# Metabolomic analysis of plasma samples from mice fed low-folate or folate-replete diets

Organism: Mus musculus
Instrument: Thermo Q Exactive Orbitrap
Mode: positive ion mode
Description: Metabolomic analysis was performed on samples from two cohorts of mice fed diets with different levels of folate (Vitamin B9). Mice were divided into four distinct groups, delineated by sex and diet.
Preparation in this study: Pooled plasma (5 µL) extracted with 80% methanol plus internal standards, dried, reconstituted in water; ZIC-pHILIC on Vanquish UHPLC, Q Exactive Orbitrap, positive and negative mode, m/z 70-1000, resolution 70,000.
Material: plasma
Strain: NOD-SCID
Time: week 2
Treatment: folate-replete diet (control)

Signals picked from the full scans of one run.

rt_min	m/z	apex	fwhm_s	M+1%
1.88	158.154	9.1e5	13	-
1.88	636.555	5.9e5	26	-
1.88	101.096	5.6e5	8	-
1.88	598.431	4.4e5	8	-
1.90	566.322	9.0e5	6	-
1.90	104.105	7.9e5	14	-
1.90	652.411	7.9e5	13	-
1.90	508.376	7.8e5	24	-
1.90	124.083	6.6e5	23	-
1.90	309.227	6.5e5	7	-
1.90	71.072	4.5e5	25	-
1.90	92.844	4.4e5	8	-
1.90	812.670	4.3e5	8	-
1.90	550.328	3.9e5	13	-
1.90	252.159	3.5e5	8	-
1.90	235.169	2.6e5	10	-
1.90	71.073	2.5e5	14	-
1.91	424.342	9.6e5	10	-
1.91	536.371	7.6e5	8	-
1.91	478.329	7.3e5	10	-
1.91	503.296	7.0e5	13	-
1.91	214.180	6.6e5	13	-
1.91	520.661	4.6e5	13	-
1.91	192.138	3.5e5	9	-
1.91	130.587	3.2e5	11	-
1.93	251.185	1.0e6	10	-
1.93	181.086	5.8e5	9	-
1.93	672.408	5.8e5	16	-
1.93	113.060	5.1e5	7	-
1.93	149.060	4.9e5	10	-
1.93	135.117	4.2e5	14	-
1.93	510.391	4.1e5	9	-
1.93	277.201	3.5e5	16	-
1.95	255.159	1.0e6	9	-
1.95	163.133	9.8e5	8	-
1.95	469.312	7.0e5	13	-
1.95	104.107	6.4e5	23	-
1.95	520.025	5.8e5	16	-
1.95	480.344	5.7e5	17	-
1.95	272.222	5.5e5	7	-
1.95	130.084	5.3e5	33	-
1.95	221.153	4.8e5	15	-
1.95	153.127	3.9e5	7	-
1.97	398.326	1.0e6	11	-
1.97	496.048	7.3e5	17	-
1.97	540.366	6.6e5	23	-
1.97	455.296	5.7e5	21	-
1.97	123.080	4.7e5	13	-
1.97	609.387	4.0e5	9	-
1.97	183.102	3.5e5	22	-
1.99	265.180	5.2e5	7	-
1.99	220.133	4.8e5	7	-
1.99	702.562	4.4e5	10	-
1.99	459.280	3.1e5	5	-
1.99	285.094	2.4e5	6	-
2.01	372.310	9.1e5	14	-
2.01	184.069	6.2e5	12	-
2.01	483.363	4.2e5	20	-
2.01	85.076	3.9e5	12	-
2.01	502.319	3.6e5	10	-
2.03	216.196	9.7e5	15	-
2.03	496.625	6.6e5	18	-
2.03	237.169	5.7e5	5	-
2.03	87.287	5.0e5	10	-
2.03	125.090	4.4e5	24	-
2.03	742.574	3.4e5	10	-
2.05	179.128	7.5e5	7	-
2.05	344.279	6.0e5	12	-
2.05	812.670	3.4e5	16	-
2.07	181.159	6.8e5	10	-
2.07	323.206	6.1e5	6	-
2.07	209.154	4.3e5	17	-
2.09	478.329	8.2e5	9	-
2.09	118.065	5.4e5	35	-
2.09	368.279	5.0e5	15	-
2.09	342.264	4.7e5	13	-
2.09	245.175	4.2e5	5	-
2.11	498.288	4.3e5	9	-
2.11	348.225	3.9e5	7	-
2.11	689.557	3.2e5	23	-
2.13	157.083	8.6e5	8	-
2.13	83.060	8.4e5	19	-
2.13	593.333	8.3e5	8	-
2.13	211.144	6.6e5	8	-
2.13	552.331	3.6e5	9	-
2.13	824.613	2.9e5	14	-
2.15	277.181	8.5e5	7	-
2.15	480.278	7.4e5	6	-
2.15	516.300	6.4e5	8	-
2.15	316.248	6.3e5	6	-
2.15	504.343	4.2e5	12	-
2.15	591.318	3.9e5	6	-
2.15	731.605	3.7e5	28	-
2.15	795.606	3.0e5	19	-
2.15	328.248	2.9e5	12	-
2.15	785.645	2.4e5	10	-
2.16	214.144	7.0e5	5	-
2.16	326.197	5.9e5	5	-
2.16	360.274	2.8e5	8	-
2.16	284.295	2.1e5	17	-
2.18	380.255	1.0e6	8	-
2.18	202.107	9.7e5	5	-
2.18	426.321	8.8e5	7	-
2.18	290.232	8.4e5	6	-
2.18	192.159	7.8e5	7	-
2.18	106.086	6.8e5	12	-
2.18	165.114	6.2e5	303	-
2.18	440.240	6.2e5	6	-
2.18	358.258	6.2e5	7	-
2.18	85.065	5.4e5	3	-
2.18	373.273	4.8e5	5	-
2.18	226.144	4.5e5	8	-
2.18	221.138	4.1e5	8	-
2.18	180.102	4.1e5	6	-
2.18	135.116	4.0e5	8	-
2.18	326.378	3.5e5	10	-
2.18	823.958	3.4e5	7	-
2.18	769.592	3.0e5	10	-
2.18	382.272	2.5e5	7	-
2.18	95.085	2.4e5	7	-
2.18	745.556	2.1e5	12	-
2.20	286.201	9.4e5	6	-
2.20	287.233	8.2e5	5	-
2.20	168.066	7.9e5	13	-
2.20	833.423	5.6e5	13	116
2.20	128.107	5.2e5	5	-
2.20	123.117	5.0e5	8	-
2.20	265.180	4.2e5	6	-
2.20	81.070	3.6e5	8	-
2.20	911.977	3.4e5	10	-
2.20	197.128	3.1e5	17	-
2.20	139.112	2.2e5	10	-
2.22	189.113	6.2e5	9	-
2.24	84.620	5.6e5	25	-
2.24	167.106	3.4e5	19	-
2.24	92.732	3.2e5	12	-
2.24	574.316	3.0e5	15	-
2.24	636.555	2.5e5	30	-
2.26	217.105	2.7e5	7	-
2.26	770.566	1.6e5	34	-
2.26	228.123	1.4e5	19	-
2.28	212.149	9.6e5	15	-
2.28	279.134	5.9e5	36	-
2.28	194.085	3.8e5	13	-
2.28	828.550	2.4e5	25	-
2.28	742.573	1.6e5	6	-
2.28	190.098	1.4e5	9	-
2.28	598.317	1.4e5	22	-
2.28	244.227	1.3e5	13	-
2.28	837.546	1.2e5	7	-
2.30	208.097	9.2e5	22	-
2.30	102.091	4.5e5	8	-
2.30	212.085	3.7e5	28	-
2.30	184.060	2.7e5	14	-
2.30	231.124	2.6e5	15	-
2.30	702.561	2.2e5	33	-
2.30	87.044	1.5e5	14	-
2.32	176.128	8.1e5	14	-
2.32	835.075	2.2e5	8	-
2.32	571.358	1.7e5	6	-
2.32	707.427	1.6e5	9	-
2.32	539.391	1.6e5	16	-
2.32	87.734	1.2e5	22	-
2.32	190.086	1.1e5	11	-
2.34	166.086	6.1e5	25	-
2.34	87.286	2.0e5	12	-
2.34	142.123	1.9e5	11	-
2.34	831.570	1.7e5	26	-
2.34	185.173	1.7e5	5	-
2.34	839.632	1.6e5	32	-
2.34	225.123	1.1e5	18	-
2.34	213.160	9.8e4	9	-
2.36	212.087	2.9e5	9	-
2.36	816.642	2.1e5	26	-
2.36	184.133	1.9e5	41	-
2.36	312.326	1.7e5	8	-
2.36	794.568	1.4e5	11	-
2.36	219.174	1.4e5	11	-
2.38	162.091	2.7e5	21	-
2.40	251.150	6.0e5	20	-
2.40	271.238	3.1e5	20	-
2.40	227.139	2.0e5	25	-
2.40	215.978	1.9e5	8	-
2.40	212.176	1.5e5	14	-
2.40	906.600	1.3e5	8	-
2.40	124.043	1.3e5	12	-
2.40	405.200	1.0e5	11	-
2.42	143.082	9.9e4	6	-
2.42	138.066	8.9e4	11	-
2.44	174.113	7.3e5	36	-
2.44	92.732	2.2e5	29	-
2.44	237.196	2.0e5	34	-
2.44	345.247	1.6e5	45	-
2.44	824.650	1.4e5	8	-
2.44	92.844	1.4e5	35	-
2.44	875.787	1.2e5	14	-
2.44	124.076	1.1e5	13	-
2.44	799.602	1.1e5	12	-
2.46	240.084	7.1e5	26	-
2.46	98.071	2.9e5	15	-
2.46	634.540	1.5e5	14	-
2.46	211.169	1.3e5	71	-
2.46	331.002	9.3e4	11	-
2.48	169.097	8.7e5	14	-
2.48	198.053	2.7e5	11	-
2.48	176.071	2.5e5	28	-
2.48	758.496	2.0e5	20	-
2.48	766.572	2.0e5	8	-
2.48	744.588	1.8e5	33	-
2.48	87.287	1.7e5	21	-
2.48	619.163	1.3e5	50	-
2.48	193.159	1.3e5	40	-
2.50	126.074	2.3e5	41	-
2.50	332.331	2.0e5	41	-
2.50	796.524	1.2e5	27	-
2.50	229.199	1.2e5	6	-
2.50	175.090	1.2e5	7	-
2.50	135.117	1.2e5	9	-
2.50	769.556	1.1e5	14	-
2.50	176.038	1.0e5	24	-
2.50	97.065	8.5e4	15	-
2.51	222.053	2.3e5	11	-
2.51	520.300	1.3e5	11	-
2.51	163.079	1.2e5	11	-
2.53	76.039	9.2e5	28	-
2.53	212.105	3.4e5	22	-
2.53	102.091	2.4e5	6	-
2.53	123.092	1.6e5	24	-
2.53	125.082	1.4e5	9	-
2.53	144.102	1.4e5	45	-
2.53	128.082	1.2e5	21	-
2.53	123.080	9.5e4	12	-
2.55	314.180	1.9e5	20	-
2.55	371.315	1.3e5	8	-
2.55	119.086	1.2e5	31	-
2.55	769.591	1.1e5	15	-
2.55	90.401	8.3e4	15	-
2.57	198.185	1.4e5	14	-
2.57	802.625	1.4e5	22	-
2.59	146.118	1.9e5	34	-
2.59	212.015	1.3e5	14	-
2.59	165.102	1.2e5	25	-
2.61	244.191	5.5e5	12	-
2.61	327.201	3.9e5	9	-
2.61	432.280	3.8e5	7	-
2.61	905.593	2.3e5	31	-
2.61	152.071	2.3e5	45	-
2.61	476.307	1.9e5	8	-
2.61	864.576	1.8e5	11	-
2.61	785.648	1.7e5	21	-
2.61	151.087	1.3e5	21	-
2.61	87.044	1.2e5	15	-
2.61	169.086	1.1e5	59	-
2.61	131.090	1.1e5	6	-
2.61	326.378	8.8e4	13	-
2.63	388.254	5.8e5	9	18
2.63	836.544	2.0e5	56	-
2.63	585.270	1.1e5	12	-
2.65	85.076	6.7e5	9	-
2.65	156.102	2.2e5	36	-
2.65	116.016	2.0e5	12	-
2.65	135.096	1.7e5	7	-
2.65	180.175	1.3e5	7	-
2.65	838.558	1.2e5	50	-
2.65	742.573	1.2e5	9	-
2.65	634.540	1.2e5	30	-
2.65	81.045	1.0e5	33	-
2.67	794.566	1.4e5	20	-
2.67	137.096	1.2e5	17	-
2.67	73.076	1.0e5	20	-
2.69	251.037	3.1e5	12	-
2.69	229.199	1.3e5	25	-
2.69	304.300	1.1e5	7	-
2.69	860.613	9.3e4	7	-
2.71	207.124	3.2e5	233	-
2.71	181.072	1.7e5	12	-
2.71	87.623	1.5e5	11	-
2.71	163.075	1.3e5	57	-
2.71	226.107	1.2e5	107	-
2.71	202.164	1.1e5	6	-
2.71	200.165	1.0e5	13	-
2.73	132.102	7.8e5	15	-
2.73	186.076	4.0e5	23	-
2.73	206.139	1.9e5	24	-
2.73	834.428	1.8e5	13	-
2.73	297.144	1.7e5	34	-
2.73	112.076	1.6e5	17	-
2.73	183.113	1.6e5	25	-
2.73	237.124	1.1e5	11	-
2.73	86.096	1.1e5	25	-
2.73	312.326	7.7e4	8	-
2.73	216.123	7.7e4	24	-
2.75	205.090	4.8e5	33	-
2.75	136.100	1.7e5	17	-
2.75	90.177	1.6e5	52	-
2.75	829.554	1.2e5	17	-
2.75	98.060	1.0e5	40	-
2.75	151.112	7.9e4	6	-
2.77	91.054	5.2e5	32	-
2.77	88.039	2.4e5	21	-
2.77	87.063	1.9e5	18	-
2.77	159.048	1.5e5	31	-
2.77	115.075	1.3e5	9	-
2.77	173.117	1.2e5	29	-
2.77	185.117	1.0e5	11	-
2.77	161.092	8.6e4	7	-
2.79	102.091	1.0e6	9	-
2.79	127.039	5.3e5	11	-
2.79	131.070	1.8e5	18	-
2.79	228.135	1.4e5	14	-
2.79	139.112	1.1e5	6	-
2.79	298.096	9.5e4	8	-
2.81	202.188	7.7e5	17	-
2.81	246.187	2.4e5	15	-
2.81	202.163	2.1e5	8	-
2.81	277.199	1.3e5	9	-
2.81	97.065	1.2e5	9	-
2.81	764.520	9.0e4	26	-
2.81	175.090	8.9e4	33	-
2.81	745.556	8.7e4	24	-
2.81	304.212	8.5e4	18	-
2.83	85.065	4.9e5	8	-
2.83	203.178	4.6e5	13	-
2.83	98.071	4.2e5	5	-
2.83	103.087	3.4e5	7	-
2.83	768.551	2.0e5	15	-
2.83	97.076	1.6e5	8	-
2.83	84.056	1.4e5	9	-
2.83	246.099	1.4e5	20	-
2.83	198.112	1.3e5	88	-
2.83	138.066	1.2e5	114	-
2.83	837.548	1.2e5	48	-
2.83	125.082	1.1e5	11	-
2.83	84.081	8.6e4	13	-
2.85	258.170	1.3e5	44	-
2.85	898.783	1.3e5	31	-
2.85	835.410	1.3e5	45	-
2.85	398.194	1.2e5	12	-
2.85	284.295	1.2e5	56	-
2.85	245.149	1.0e5	13	-
2.85	243.149	1.0e5	9	-
2.85	235.108	9.9e4	17	-
2.85	127.087	8.9e4	21	-
2.85	336.180	8.6e4	11	-
2.87	139.087	1.9e5	21	-
2.87	89.729	1.3e5	6	-
2.87	736.575	1.2e5	14	-
2.87	116.034	1.1e5	12	-
2.87	71.049	8.6e4	11	-
2.89	114.091	9.9e5	106	-
2.89	202.255	5.1e5	19	-
2.89	203.178	4.5e5	13	-
2.89	85.065	3.6e5	10	-
2.89	155.082	1.8e5	20	-
2.89	87.623	1.3e5	24	-
2.89	159.113	1.0e5	8	-
2.89	192.131	1.0e5	24	-
2.89	146.063	1.0e5	19	-
2.89	140.071	9.0e4	31	-
2.91	226.068	9.8e5	32	9
2.91	245.095	9.0e5	21	-
2.91	116.071	7.7e5	35	-
2.91	130.065	7.4e5	55	-
2.91	181.097	5.9e5	21	-
2.91	84.508	5.0e5	17	-
2.91	202.168	4.5e5	24	-
2.91	202.107	3.5e5	15	-
2.91	327.008	3.4e5	83	-
2.91	202.196	2.0e5	17	-
2.91	202.147	1.9e5	18	-
2.91	123.117	1.8e5	27	-
2.91	212.177	1.7e5	50	-
2.91	92.732	1.5e5	6	-
2.91	252.144	1.3e5	14	-
2.91	244.227	1.2e5	34	-
2.91	184.097	1.1e5	21	-
2.91	81.070	9.5e4	9	-
2.91	225.123	8.5e4	24	-
2.93	172.133	1.0e6	213	-
2.93	217.107	7.7e5	39	-
2.93	175.087	4.7e5	34	-
2.93	206.175	3.7e5	18	-
2.93	208.155	3.0e5	23	-
2.93	304.165	1.9e5	25	-
2.93	83.049	1.7e5	24	-
2.93	911.978	1.5e5	13	-
2.93	237.123	1.4e5	14	-
2.93	796.523	1.3e5	14	-
2.93	380.173	1.3e5	13	-
2.93	212.128	1.3e5	32	-
2.93	202.213	1.2e5	11	-
2.93	211.108	1.2e5	27	-
2.93	251.000	1.1e5	21	-
2.93	265.118	9.8e4	19	-
2.93	175.148	8.3e4	14	-
2.95	173.081	3.5e5	19	-
2.95	833.424	2.5e5	18	-
2.95	468.235	1.4e5	81	-
2.95	901.804	9.6e4	13	-
2.95	171.076	9.4e4	15	-
